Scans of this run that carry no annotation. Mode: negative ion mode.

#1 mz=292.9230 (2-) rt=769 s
(59.9081 33),
(66.9366 36),
(67.0063 38),
(73.6381 34),
(78.9578 784),
(79.0312 32),
(79.3635 37),
(96.9684 999),
(97.1293 36),
(118.5434 36),
(130.0996 35),
(176.9348 658),
(194.9458 902),
(213.6399 401)

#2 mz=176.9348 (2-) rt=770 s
(78.9578 999),
(158.9243 225),
(176.9349 268)

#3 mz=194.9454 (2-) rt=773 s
(78.9578 635),
(96.9683 999),
(158.9243 50),
(176.9350 131)

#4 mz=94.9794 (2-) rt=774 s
(51.3106 10),
(61.9605 10),
(76.9688 999),
(94.9794 296)

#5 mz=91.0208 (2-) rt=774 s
(51.2474 25),
(59.9661 139),
(65.6482 22),
(74.9895 999),
(75.9606 61),
(88.3869 33),
(91.0209 116),
(93.0001 511)

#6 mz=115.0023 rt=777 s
(51.8279 105),
(71.0126 999),
(86.3470 122),
(106.5805 111)

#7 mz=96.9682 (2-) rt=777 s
(78.9578 999),
(96.9684 103)

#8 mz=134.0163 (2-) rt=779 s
(51.3083 62),
(51.3118 58),
(71.0127 144),
(72.0159 464),
(72.9918 114),
(73.9951 113),
(107.8550 59),
(116.0059 999),
(118.8100 56),
(134.0166 354),
(135.6433 60)

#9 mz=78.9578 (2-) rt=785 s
(62.9629 7),
(78.9578 999)

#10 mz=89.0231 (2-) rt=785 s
(62.7228 99),
(67.5614 99),
(71.5687 96),
(81.7402 96),
(82.7487 89),
(89.0232 999)

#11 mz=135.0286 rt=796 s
(59.0127 110),
(72.9921 126),
(75.0075 999),
(89.0231 104),
(135.0285 410)

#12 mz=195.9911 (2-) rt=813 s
(52.8277 14),
(79.9561 500),
(80.9640 29),
(88.0389 17),
(93.7550 16),
(106.9795 98),
(124.0062 999),
(152.0012 590),
(195.9912 44),
(216.1373 106)

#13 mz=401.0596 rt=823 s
(58.0287 71),
(96.0078 407),
(96.9588 446),
(102.0547 73),
(128.0341 571),
(146.0448 111),
(155.0455 32),
(158.0354 30),
(182.0449 146),
(212.1964 291),
(212.2220 72),
(226.0353 70),
(285.0724 726),
(303.0833 999)

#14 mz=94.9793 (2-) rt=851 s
(76.9688 999),
(94.9794 242)

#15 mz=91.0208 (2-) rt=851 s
(50.5357 18),
(59.9660 147),
(61.6371 19),
(74.9895 999),
(75.9608 35),
(91.0206 95),
(93.0001 485),
(105.2139 23)

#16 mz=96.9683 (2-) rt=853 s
(78.9578 999),
(79.9562 35),
(96.9684 97)

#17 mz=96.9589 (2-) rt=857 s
(78.9578 999),
(79.9561 56),
(96.9590 477)

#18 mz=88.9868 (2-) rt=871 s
(60.9918 999),
(62.1235 229),
(69.0543 247),
(88.9867 704),
(96.1868 225),
(100.5613 246),
(105.4717 267)

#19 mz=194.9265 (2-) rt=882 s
(79.9563 19),
(96.9588 999),
(194.9261 17)

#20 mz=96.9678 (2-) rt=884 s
(78.9578 707),
(79.9562 999)

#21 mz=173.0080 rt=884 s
(85.0283 999),
(111.0075 135),
(128.9638 22),
(129.0181 278)

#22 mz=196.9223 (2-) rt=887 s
(51.3256 13),
(51.8407 13),
(56.5682 17),
(62.6807 15),
(78.5007 14),
(78.7372 15),
(96.9588 999),
(98.9549 777),
(98.9632 151),
(116.9185 13),
(116.9276 70),
(139.4819 17),
(216.0995 98)

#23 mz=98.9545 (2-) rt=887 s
(65.9117 11),
(81.9520 134),
(84.9991 12),
(85.7130 11),
(98.9548 999),
(100.5624 11),
(110.3360 12)

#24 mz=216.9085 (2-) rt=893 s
(79.9561 34),
(96.9589 999),
(215.4082 60),
(216.9091 47)

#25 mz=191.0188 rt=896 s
(57.0333 49),
(67.0176 33),
(85.0283 201),
(87.0075 346),
(111.0076 999),
(129.0182 63),
(134.0828 13),
(157.1354 13),
(173.0082 37),
(186.9978 14),
(191.0189 175)

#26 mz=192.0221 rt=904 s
(58.0366 54),
(68.0211 46),
(71.8980 26),
(80.9307 28),
(85.0283 91),
(86.0317 196),
(87.0075 268),
(88.0109 225),
(111.0076 212),
(112.0110 999),
(130.0216 86),
(192.0231 220)

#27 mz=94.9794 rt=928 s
(76.9688 999),
(94.9794 246)

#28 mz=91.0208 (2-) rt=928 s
(53.3727 22),
(59.9660 134),
(62.6827 21),
(71.6506 20),
(74.9895 999),
(75.9610 47),
(88.8770 23),
(91.0208 70),
(92.7566 28),
(93.0001 524),
(99.7891 22),
(100.3463 21)

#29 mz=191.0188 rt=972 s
(57.0333 63),
(67.0177 38),
(85.0282 198),
(87.0075 332),
(101.0231 22),
(111.0075 999),
(129.0179 80),
(130.9982 21),
(173.0081 40),
(191.0191 181)

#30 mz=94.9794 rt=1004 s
(76.9688 999),
(94.9794 254)

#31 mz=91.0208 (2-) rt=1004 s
(59.9661 160),
(60.2263 22),
(70.2801 22),
(74.9895 999),
(75.9607 43),
(79.6173 22),
(91.0207 91),
(93.0001 519)

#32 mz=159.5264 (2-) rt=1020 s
(59.0125 999),
(86.0234 822),
(102.0546 154),
(106.5316 121),
(111.0071 394),
(128.0346 139),
(128.0710 116),
(146.0448 216),
(154.0499 121),
(157.1339 85),
(172.0607 468),
(216.0492 106),
(217.8753 382),
(272.2308 105)

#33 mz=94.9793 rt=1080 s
(76.9688 999),
(94.9794 271)

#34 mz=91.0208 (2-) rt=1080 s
(52.6683 17),
(59.9659 144),
(61.7826 21),
(66.8369 16),
(74.9895 999),
(75.9609 61),
(91.0208 73),
(93.0001 460)

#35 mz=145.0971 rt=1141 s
(55.0122 30),
(74.0345 28),
(107.8770 35),
(145.0971 999)

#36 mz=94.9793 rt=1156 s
(76.9688 999),
(94.9794 269)

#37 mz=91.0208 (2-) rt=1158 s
(58.9256 18),
(59.9661 145),
(74.9895 999),
(75.9609 62),
(91.0209 88),
(93.0001 483),
(93.7456 21),
(97.5001 20),
(108.9947 18)

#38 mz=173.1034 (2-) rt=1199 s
(51.3091 11),
(115.4457 13),
(131.0814 999),
(154.9461 15),
(156.0767 51),
(173.1038 131),
(186.9989 14),
(192.9071 11)

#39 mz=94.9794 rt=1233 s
(58.9708 10),
(76.9688 999),
(94.9794 265)

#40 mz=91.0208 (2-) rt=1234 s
(56.7766 18),
(59.9660 144),
(74.9895 999),
(75.9610 45),
(91.0211 95),
(93.0001 489),
(96.3158 20),
(97.9834 19),
(100.5647 28)

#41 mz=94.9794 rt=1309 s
(58.9708 12),
(76.9688 999),
(94.9794 291)

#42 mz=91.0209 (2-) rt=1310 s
(59.9660 179),
(64.7588 17),
(74.9895 999),
(75.9609 43),
(79.6084 18),
(91.0210 99),
(93.0002 527),
(100.6099 20),
(106.3483 18),
(109.8134 23)

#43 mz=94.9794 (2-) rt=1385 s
(58.9706 21),
(76.9688 999),
(94.9795 273)

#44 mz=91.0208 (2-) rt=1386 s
(59.9660 137),
(62.8828 16),
(74.9895 999),
(75.9610 52),
(91.0209 88),
(93.0002 440),
(95.7166 15)

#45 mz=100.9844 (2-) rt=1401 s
(55.0235 107),
(55.2996 105),
(56.9946 999),
(60.9917 423),
(65.9170 104),
(92.2581 109)

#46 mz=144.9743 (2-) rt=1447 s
(56.9947 999),
(62.6790 472),
(64.0664 479),
(66.6551 469),
(98.1786 446)

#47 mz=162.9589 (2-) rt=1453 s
(51.3247 27),
(56.9945 999),
(59.9840 35),
(63.5989 28),
(73.5260 26),
(122.9664 387),
(125.0901 28),
(132.3078 27),
(133.8861 37),
(140.9773 237),
(157.1277 32),
(162.9591 122),
(166.9565 133),
(184.9676 136)

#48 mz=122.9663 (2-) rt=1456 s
(51.3081 139),
(56.9947 999),
(59.9840 865),
(60.8865 113),
(78.2930 118),
(106.8353 133)

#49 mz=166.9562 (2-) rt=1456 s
(51.3086 75),
(56.9945 393),
(59.9844 173),
(60.9919 514),
(69.7727 84),
(78.0725 69),
(122.9665 999),
(131.8350 83),
(140.9773 878),
(166.9562 356),
(184.9670 320)

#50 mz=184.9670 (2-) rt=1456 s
(56.9948 536),
(60.9921 341),
(63.7703 207),
(71.7316 166),
(73.6219 176),
(83.3279 181),
(115.4443 286),
(122.9665 999),
(140.9776 965),
(157.1281 211),
(166.9561 259),
(184.9680 429),
(186.9912 198)

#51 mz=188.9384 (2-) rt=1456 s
(56.5677 23),
(56.9945 643),
(59.9840 461),
(100.5644 23),
(133.8869 28),
(188.9386 999),
(206.9493 454)

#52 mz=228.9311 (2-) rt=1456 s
(51.0910 15),
(56.9945 362),
(59.9841 224),
(62.5220 15),
(66.4302 13),
(72.8646 15),
(128.9505 17),
(162.9598 17),
(188.9386 999),
(189.5741 15),
(206.9492 482),
(215.0344 49),
(215.0610 61),
(228.9317 111)

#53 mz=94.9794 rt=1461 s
(58.9706 20),
(59.9661 12),
(76.9688 999),
(94.9795 274)

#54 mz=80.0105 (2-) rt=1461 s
(54.7003 999),
(62.7082 975),
(71.7041 901),
(82.2421 972)

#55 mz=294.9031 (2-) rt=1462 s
(56.9945 639),
(59.9840 341),
(76.3663 28),
(82.8200 26),
(88.3872 26),
(104.8453 25),
(144.8080 30),
(188.9385 999),
(206.9490 539),
(213.5929 272),
(250.9399 52),
(279.3416 28),
(294.9036 537),
(312.9136 363)

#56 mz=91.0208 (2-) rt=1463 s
(59.9661 154),
(67.8839 17),
(71.5994 18),
(73.7843 15),
(74.9895 999),
(75.9611 60),
(77.0627 15),
(77.6037 15),
(91.0208 91),
(93.0002 508)

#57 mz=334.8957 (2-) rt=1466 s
(56.9945 419),
(59.9840 120),
(115.4401 13),
(134.9655 14),
(188.9386 165),
(206.9484 76),
(212.2113 193),
(228.9304 21),
(294.9036 503),
(303.4081 14),
(304.9268 13),
(312.9141 396),
(334.8962 999),
(356.9036 118)

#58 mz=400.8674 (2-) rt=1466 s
(56.9945 276),
(59.9840 95),
(100.5663 9),
(188.9386 102),
(206.9482 42),
(212.1866 41),
(212.2124 81),
(275.4741 9),
(294.9032 168),
(312.9143 120),
(329.3355 9),
(356.9013 34),
(400.8676 999),
(415.9779 9)

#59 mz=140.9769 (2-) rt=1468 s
(53.9572 630),
(56.5668 827),
(56.9947 999),
(69.8341 752),
(75.0719 617),
(78.2930 699),
(89.5209 712),
(111.6325 700),
(149.6667 673),
(155.5895 695),
(157.1273 756)

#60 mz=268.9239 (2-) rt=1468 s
(50.6933 17),
(56.9945 406),
(59.9841 130),
(88.3846 18),
(162.9592 26),
(188.9386 564),
(192.6629 18),
(206.9492 254),
(214.0871 173),
(228.9315 999),
(246.9434 23),
(250.9386 26),
(268.9244 136),
(272.9217 263)

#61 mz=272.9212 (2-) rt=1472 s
(52.7129 163),
(53.1304 162),
(56.9948 668),
(59.9841 396),
(73.5158 158),
(82.3678 162),
(88.1873 201),
(115.4434 239),
(188.9382 888),
(206.9490 388),
(212.7995 175),
(215.7381 999),
(228.9318 869),
(238.3657 169)

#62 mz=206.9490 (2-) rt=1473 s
(56.9945 333),
(59.9841 190),
(62.6793 36),
(75.5262 31),
(100.5663 46),
(122.9672 34),
(123.8392 34),
(140.5693 32),
(157.1277 37),
(162.9595 291),
(181.3801 31),
(188.9385 999),
(206.9492 394),
(215.7293 201)

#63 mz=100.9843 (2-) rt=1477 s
(51.3668 13),
(56.9945 999),
(60.9918 493),
(63.2582 13),
(70.2174 17),
(76.8150 14),
(93.5810 15)

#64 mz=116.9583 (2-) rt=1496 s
(60.9919 999),
(72.9685 252),
(113.0160 61),
(115.4437 71)

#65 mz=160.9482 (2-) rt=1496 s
(55.4225 39),
(60.9918 999),
(72.9686 421),
(98.0898 35),
(116.9586 163)

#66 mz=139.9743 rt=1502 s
(51.2915 999),
(56.5685 952),
(68.6357 786),
(69.6258 771),
(72.3273 844),
(74.7684 845),
(83.2472 918),
(88.3852 978),
(95.2804 936),
(104.4582 840),
(107.1938 855)

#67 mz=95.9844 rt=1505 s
(56.7124 166),
(63.2736 169),
(77.9684 999)

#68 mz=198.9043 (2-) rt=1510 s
(52.7221 17),
(53.8159 17),
(59.4912 17),
(59.9840 45),
(60.9919 999),
(72.9685 36),
(95.7119 19),
(154.9143 310),
(172.9251 115),
(198.9045 131),
(216.0112 89),
(216.0373 34),
(216.9140 39),
(218.9846 19)

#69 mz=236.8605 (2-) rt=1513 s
(59.9840 324),
(60.9919 73),
(72.9685 580),
(95.9845 13),
(116.9588 13),
(130.9375 43),
(218.1637 9),
(218.1884 8),
(236.8609 999),
(254.8714 41)

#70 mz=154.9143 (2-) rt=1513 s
(53.5889 154),
(59.9841 998),
(60.9918 191),
(66.8850 152),
(70.6364 197),
(72.9685 999),
(90.1234 162),
(120.5631 182),
(146.8453 148),
(168.5991 172)

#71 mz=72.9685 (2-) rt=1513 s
(50.3349 993),
(52.6834 999)

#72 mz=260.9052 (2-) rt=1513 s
(54.3820 210),
(60.9920 803),
(72.9687 310),
(79.3342 217),
(88.3881 281),
(89.3602 209),
(116.9586 706),
(130.8741 211),
(144.1045 220),
(154.9154 305),
(160.9493 245),
(204.9126 550),
(215.2829 999),
(215.3091 581)

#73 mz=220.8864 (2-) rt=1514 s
(56.9945 425),
(59.7820 18),
(59.9840 400),
(60.9917 23),
(64.0821 19),
(72.9684 119),
(75.3161 19),
(140.6138 18),
(189.1607 18),
(213.2740 21),
(215.2906 121),
(220.8867 999),
(226.2682 18),
(238.8965 24)

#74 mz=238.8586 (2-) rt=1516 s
(59.9840 361),
(60.9920 79),
(61.9882 16),
(62.5337 16),
(72.9685 351),
(74.9667 206),
(88.3848 14),
(130.9379 35),
(137.5993 13),
(187.0009 15),
(214.7635 32),
(214.7890 87),
(238.8592 999),
(256.8701 55)

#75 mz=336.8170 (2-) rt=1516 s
(59.9841 123),
(60.9917 19),
(72.9685 177),
(78.2937 18),
(78.9497 17),
(133.8869 19),
(172.9148 17),
(197.1668 19),
(213.5205 62),
(213.5468 110),
(236.8608 999),
(254.8708 46),
(292.8276 210),
(336.8165 151)

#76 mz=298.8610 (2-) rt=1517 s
(54.2580 34),
(59.9840 180),
(60.9918 86),
(61.0712 40),
(72.9683 150),
(81.0752 38),
(100.5610 45),
(114.0593 40),
(117.9047 32),
(217.0292 68),
(217.0550 118),
(236.8610 999)

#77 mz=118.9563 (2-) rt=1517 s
(50.6946 147),
(55.6535 200),
(60.9919 999),
(67.7577 157),
(74.9665 360),
(84.1909 126),
(101.1754 147),
(109.3107 145),
(115.4446 153),
(135.4828 157)

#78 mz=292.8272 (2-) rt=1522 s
(59.9840 128),
(60.9920 15),
(72.9685 131),
(130.9379 11),
(213.6171 17),
(213.6436 29),
(236.8608 999),
(254.8719 46)

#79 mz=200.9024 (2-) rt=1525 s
(56.5651 53),
(60.9919 999),
(110.8204 47),
(114.1914 51),
(151.9187 44),
(156.9131 269),
(174.9231 96),
(186.9945 48),
(200.9030 132),
(212.2275 644),
(212.2534 96)

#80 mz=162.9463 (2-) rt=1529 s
(54.2379 52),
(60.9918 999),
(62.9962 110),
(64.0097 46),
(64.7987 50),
(67.1537 50),
(72.9685 111),
(74.9667 419),
(115.4424 65),
(118.9566 145)

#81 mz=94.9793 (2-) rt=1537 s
(58.9708 19),
(60.7049 12),
(70.0983 11),
(76.9688 999),
(94.9794 269),
(100.5644 12)

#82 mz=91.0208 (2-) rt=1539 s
(50.7920 16),
(51.2921 21),
(54.4700 17),
(58.7981 17),
(59.9661 152),
(64.5099 18),
(74.9895 999),
(75.9609 63),
(91.0207 83),
(93.0001 510),
(101.6390 24)

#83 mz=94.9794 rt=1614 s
(58.9706 24),
(76.9688 999),
(94.9795 260)

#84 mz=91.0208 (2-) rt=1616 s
(51.6653 16),
(58.2302 15),
(59.9660 129),
(62.6592 17),
(64.1925 15),
(74.9895 999),
(75.9610 63),
(77.5958 16),
(91.0207 91),
(93.0001 501)

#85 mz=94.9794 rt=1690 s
(58.9707 34),
(76.9688 999),
(94.9795 261)

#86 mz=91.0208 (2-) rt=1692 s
(51.8283 14),
(59.9660 154),
(66.8515 15),
(74.9895 999),
(75.9608 64),
(91.0209 95),
(93.0001 500)

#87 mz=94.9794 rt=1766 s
(58.9707 27),
(76.9688 999),
(94.9795 263)

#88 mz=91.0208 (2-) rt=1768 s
(59.9661 124),
(61.9934 16),
(73.2665 14),
(74.9895 999),
(75.8960 16),
(75.9610 41),
(91.0211 78),
(93.0001 507),
(100.5634 16)

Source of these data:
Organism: Mus musculus
Acquired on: Thermo Q Exactive HF hybrid Orbitrap
Preparation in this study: Retinas (six pooled per replicate) bead-homogenized, extracted with 80% methanol, dried, reconstituted in water; HILIC (SeQuant ZIC-pHILIC) LC-MS/MS on Q Exactive HF Orbitrap.
Time: postnatal day 10
Treatment: vehicle (PBS)
Health: normal control
Extract: 80% methanol
Method: HILIC; SeQuant ZIC-pHILIC (150 x 2.1mm, 5um)
Strain: C57BL/6J
Material: Retina
Dataset: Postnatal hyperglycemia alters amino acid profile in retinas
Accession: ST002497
